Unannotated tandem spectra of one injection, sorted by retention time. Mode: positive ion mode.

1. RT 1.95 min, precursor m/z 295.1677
• 103.0535 / 39
• 105.9812 / 32
• 120.0820 / 100
• 127.0017 / 31
• 129.0667 / 35
• 129.1022 / 38
• 134.9436 / 39
• 136.0793 / 57
• 140.9237 / 41
• 165.0558 / 49
• 234.9037 / 30
• 242.9068 / 29
• 262.9119 / 30
• 278.9098 / 37

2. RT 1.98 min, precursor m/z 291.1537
• 120.0817 / 39
• 129.1044 / 100
• 130.0916 / 37
• 162.9374 / 41
• 191.9396 / 73
• 192.9142 / 58
• 218.0383 / 42
• 230.9273 / 56
• 239.0789 / 52
• 250.9028 / 40
• 252.9243 / 45
• 254.9318 / 39
• 264.9034 / 40
• 266.9578 / 40

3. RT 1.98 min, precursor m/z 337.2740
• 111.0833 / 66
• 120.0794 / 85
• 130.0861 / 57
• 133.0652 / 58
• 143.0842 / 100
• 177.1052 / 63
• 192.1134 / 61
• 246.8808 / 83
• 250.0586 / 71
• 276.8950 / 71
• 278.9052 / 81
• 278.9916 / 60
• 302.8946 / 75
• 312.9149 / 84

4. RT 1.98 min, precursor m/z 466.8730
• 102.0619 / 44
• 148.0811 / 48
• 149.0781 / 41
• 152.0869 / 43
• 165.0584 / 41
• 216.1235 / 44
• 314.9305 / 38
• 316.8512 / 55
• 325.0837 / 38
• 334.8989 / 40
• 336.0799 / 51
• 352.8787 / 100
• 354.8774 / 52
• 370.8843 / 89

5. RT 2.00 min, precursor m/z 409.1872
• 112.0440 / 69
• 130.0528 / 100
• 136.0803 / 61
• 166.0904 / 87
• 187.1122 / 85
• 201.1247 / 76
• 271.1001 / 69
• 280.1096 / 64
• 291.9160 / 64
• 323.2265 / 87
• 339.2236 / 81
• 350.8856 / 98
• 368.6855 / 64
• 370.8891 / 82

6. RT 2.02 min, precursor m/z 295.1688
• 84.0501 / 56
• 125.0290 / 46
• 127.1273 / 53
• 136.0742 / 100
• 140.0015 / 44
• 142.0695 / 49
• 187.0196 / 44
• 189.0007 / 46
• 210.0520 / 43
• 212.9607 / 46
• 228.8994 / 48
• 242.8851 / 47
• 268.9059 / 44
• 278.9170 / 59

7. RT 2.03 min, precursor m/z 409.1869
• 166.0904 / 60
• 184.1161 / 73
• 188.1126 / 77
• 194.1295 / 54
• 229.1206 / 80
• 242.0887 / 53
• 247.9702 / 55
• 274.0771 / 52
• 316.8596 / 100
• 320.8990 / 56
• 341.2368 / 80
• 352.8805 / 62
• 359.2448 / 59
• 370.8847 / 74

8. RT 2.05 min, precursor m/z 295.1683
• 97.9956 / 43
• 101.9473 / 43
• 115.0511 / 49
• 120.0832 / 100
• 129.0712 / 49
• 129.1022 / 73
• 159.0793 / 53
• 186.0058 / 47
• 195.0012 / 47
• 226.9015 / 49
• 239.9413 / 65
• 264.1169 / 43
• 269.9298 / 44
• 278.9063 / 50

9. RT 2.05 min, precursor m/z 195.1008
• 107.0658 / 32
• 116.9319 / 30
• 128.0197 / 29
• 130.9744 / 33
• 131.0025 / 33
• 138.9541 / 30
• 142.0197 / 32
• 152.9560 / 57
• 154.0789 / 30
• 156.9652 / 43
• 169.0763 / 37
• 170.9629 / 45
• 174.9769 / 100
• 193.0579 / 32

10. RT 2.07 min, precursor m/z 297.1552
• 121.0677 / 33
• 129.1013 / 49
• 130.0879 / 100
• 136.0604 / 51
• 150.0395 / 38
• 173.1269 / 44
• 175.0773 / 59
• 198.0086 / 39
• 212.9491 / 34
• 214.9198 / 50
• 232.9327 / 49
• 250.9165 / 38
• 261.1304 / 36
• 274.9476 / 33

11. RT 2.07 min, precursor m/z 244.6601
• 115.0874 / 60
• 124.0407 / 61
• 129.1034 / 94
• 146.0201 / 63
• 146.9957 / 63
• 155.0612 / 66
• 162.0069 / 58
• 186.9050 / 61
• 195.9138 / 64
• 197.1023 / 90
• 197.1470 / 58
• 212.9172 / 69
• 228.9235 / 59
• 230.9385 / 100

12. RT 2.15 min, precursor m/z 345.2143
• 118.0850 / 66
• 120.0983 / 50
• 143.1185 / 100
• 159.0894 / 52
• 171.1165 / 64
• 208.0894 / 51
• 229.1619 / 49
• 249.0840 / 48
• 251.9145 / 52
• 264.0684 / 51
• 286.9186 / 50
• 295.1211 / 49
• 300.9204 / 56
• 323.9437 / 52

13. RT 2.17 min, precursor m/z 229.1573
• 101.9533 / 40
• 103.0575 / 38
• 116.0752 / 100
• 118.9451 / 62
• 120.9548 / 38
• 122.9239 / 40
• 134.9451 / 62
• 155.9248 / 42
• 158.9723 / 40
• 168.9725 / 44
• 169.9989 / 42
• 176.9818 / 48
• 182.9377 / 80
• 201.0842 / 39

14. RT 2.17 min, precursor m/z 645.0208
• 133.9861 / 63
• 209.1069 / 62
• 215.1358 / 64
• 280.1196 / 58
• 323.0846 / 74
• 400.2801 / 77
• 438.8039 / 67
• 466.4835 / 57
• 478.7010 / 61
• 492.7760 / 61
• 505.1655 / 66
• 559.8204 / 79
• 582.1321 / 61
• 645.0143 / 100

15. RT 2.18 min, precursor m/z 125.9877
• 88.9528 / 51
• 115.9687 / 38
• 120.9431 / 100

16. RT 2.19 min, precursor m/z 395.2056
• 116.0743 / 34
• 120.0835 / 100
• 121.0851 / 50
• 127.0645 / 34
• 128.1088 / 93
• 129.1006 / 36
• 146.0297 / 37
• 151.9985 / 31
• 168.1538 / 30
• 185.0599 / 31
• 228.0361 / 31
• 276.6960 / 31
• 283.0786 / 31
• 310.1912 / 36

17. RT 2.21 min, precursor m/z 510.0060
• 279.1412 / 63
• 308.9096 / 55
• 332.0714 / 56
• 370.8789 / 86
• 388.8936 / 63
• 395.4886 / 100
• 402.9522 / 58
• 408.1986 / 56
• 422.0700 / 56
• 430.5139 / 57
• 462.9655 / 67
• 483.9055 / 60
• 498.4826 / 56
• 503.4984 / 56

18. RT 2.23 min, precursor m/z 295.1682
• 107.0522 / 39
• 120.0828 / 100
• 123.0461 / 63
• 136.0640 / 70
• 147.0477 / 55
• 152.0697 / 40
• 162.0500 / 35
• 166.0853 / 50
• 218.8855 / 34
• 250.9406 / 42
• 260.8989 / 36
• 260.9283 / 37
• 261.9221 / 34
• 268.9221 / 41

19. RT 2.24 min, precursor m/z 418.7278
• 197.1284 / 82
• 286.2045 / 71
• 289.1446 / 100
• 297.1401 / 76
• 300.1579 / 93
• 321.8928 / 71
• 333.2256 / 81
• 341.2252 / 88
• 344.9191 / 80
• 351.3841 / 65
• 354.2250 / 76
• 363.7346 / 66
• 388.8870 / 93
• 408.2348 / 67

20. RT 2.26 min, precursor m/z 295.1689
• 103.0546 / 38
• 119.0481 / 26
• 120.0536 / 25
• 120.0809 / 46
• 136.0776 / 100
• 144.9854 / 26
• 151.0138 / 25
• 163.0624 / 26
• 170.9644 / 27
• 222.9052 / 25
• 222.9676 / 36
• 241.1358 / 27
• 255.1225 / 25
• 255.9146 / 29

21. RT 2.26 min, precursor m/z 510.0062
• 279.1384 / 100
• 295.1723 / 39
• 302.0573 / 40
• 361.0220 / 44
• 369.2475 / 35
• 411.8497 / 36
• 412.1971 / 35
• 414.8844 / 36
• 419.1639 / 40
• 453.1985 / 39
• 456.2159 / 39
• 462.1608 / 35
• 484.4791 / 43
• 492.1312 / 34

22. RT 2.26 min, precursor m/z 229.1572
• 100.9590 / 54
• 116.0730 / 100
• 117.0729 / 53
• 131.9769 / 55
• 160.9145 / 50
• 175.9375 / 74
• 175.9851 / 57
• 176.9844 / 81
• 191.9426 / 55
• 192.0499 / 60
• 198.9423 / 50
• 200.9500 / 55
• 207.9516 / 52
• 210.9413 / 63

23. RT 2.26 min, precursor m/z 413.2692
• 130.0884 / 73
• 171.0696 / 71
• 310.9216 / 81
• 316.8503 / 70
• 326.9163 / 60
• 328.9381 / 59
• 329.1511 / 71
• 332.8671 / 64
• 334.8574 / 100
• 336.8758 / 89
• 341.8950 / 61
• 359.2431 / 64
• 369.1519 / 60
• 396.8909 / 59

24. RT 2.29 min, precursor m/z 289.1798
• 110.0756 / 34
• 120.0829 / 100
• 129.1028 / 77
• 156.1038 / 33
• 159.0868 / 35
• 168.9651 / 34
• 198.7739 / 38
• 205.1258 / 35
• 231.9325 / 34
• 248.0423 / 33
• 252.0863 / 34
• 256.0929 / 33
• 257.1897 / 36
• 278.9284 / 38

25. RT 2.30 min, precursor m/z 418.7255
• 127.0914 / 55
• 219.1339 / 63
• 244.1336 / 64
• 297.1636 / 100
• 298.1511 / 65
• 301.1068 / 55
• 303.0958 / 69
• 309.1755 / 65
• 310.9172 / 87
• 329.6676 / 57
• 340.3512 / 56
• 341.1829 / 66
• 398.8797 / 54
• 417.1889 / 73

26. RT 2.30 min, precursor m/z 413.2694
• 104.0560 / 67
• 112.0851 / 100
• 136.0757 / 60
• 259.0666 / 58
• 264.0652 / 58
• 285.9151 / 73
• 289.9167 / 60
• 292.8991 / 65
• 294.9023 / 60
• 307.1388 / 60
• 316.8525 / 71
• 342.1857 / 58
• 350.8719 / 63
• 368.8919 / 91

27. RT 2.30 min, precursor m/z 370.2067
• 120.0828 / 67
• 129.1028 / 87
• 141.1048 / 57
• 159.1141 / 100
• 165.0583 / 64
• 182.0825 / 51
• 199.1091 / 49
• 227.1060 / 45
• 244.1698 / 61
• 267.0619 / 46
• 273.1257 / 49
• 318.1313 / 45
• 337.1205 / 52
• 350.8732 / 44

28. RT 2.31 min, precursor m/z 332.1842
• 119.0537 / 65
• 134.9983 / 67
• 167.0896 / 59
• 200.1483 / 59
• 204.0476 / 65
• 221.1052 / 91
• 230.9333 / 61
• 233.1221 / 59
• 234.9061 / 60
• 237.9264 / 59
• 242.9124 / 72
• 249.9076 / 64
• 256.0483 / 65
• 269.9152 / 100

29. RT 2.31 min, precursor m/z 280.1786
• 120.0822 / 66
• 129.1007 / 53
• 130.1111 / 52
• 136.0756 / 100
• 149.1073 / 65
• 156.0317 / 53
• 168.9496 / 62
• 175.0412 / 54
• 175.9085 / 54
• 203.9532 / 59
• 223.0379 / 52
• 232.9307 / 67
• 259.9643 / 80
• 261.9415 / 54

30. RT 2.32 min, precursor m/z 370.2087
• 120.0817 / 34
• 129.1039 / 70
• 159.1144 / 100
• 182.0866 / 29
• 187.1102 / 28
• 226.1619 / 46
• 244.1668 / 54
• 246.1138 / 22
• 249.0965 / 30
• 261.9414 / 22
• 303.9661 / 22
• 304.6778 / 22
• 315.2052 / 39
• 348.6660 / 25

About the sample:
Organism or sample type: Homo sapiens
Instrument: maXis
Extract: ethyl acetate then methanol
Clinical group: cystic fibrosis
Material: sputum
Method: Bruker maXis qTOF, positive mode, LC-MS/MS
Project: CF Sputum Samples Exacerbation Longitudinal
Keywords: cystic fibrosis, sputum
Repository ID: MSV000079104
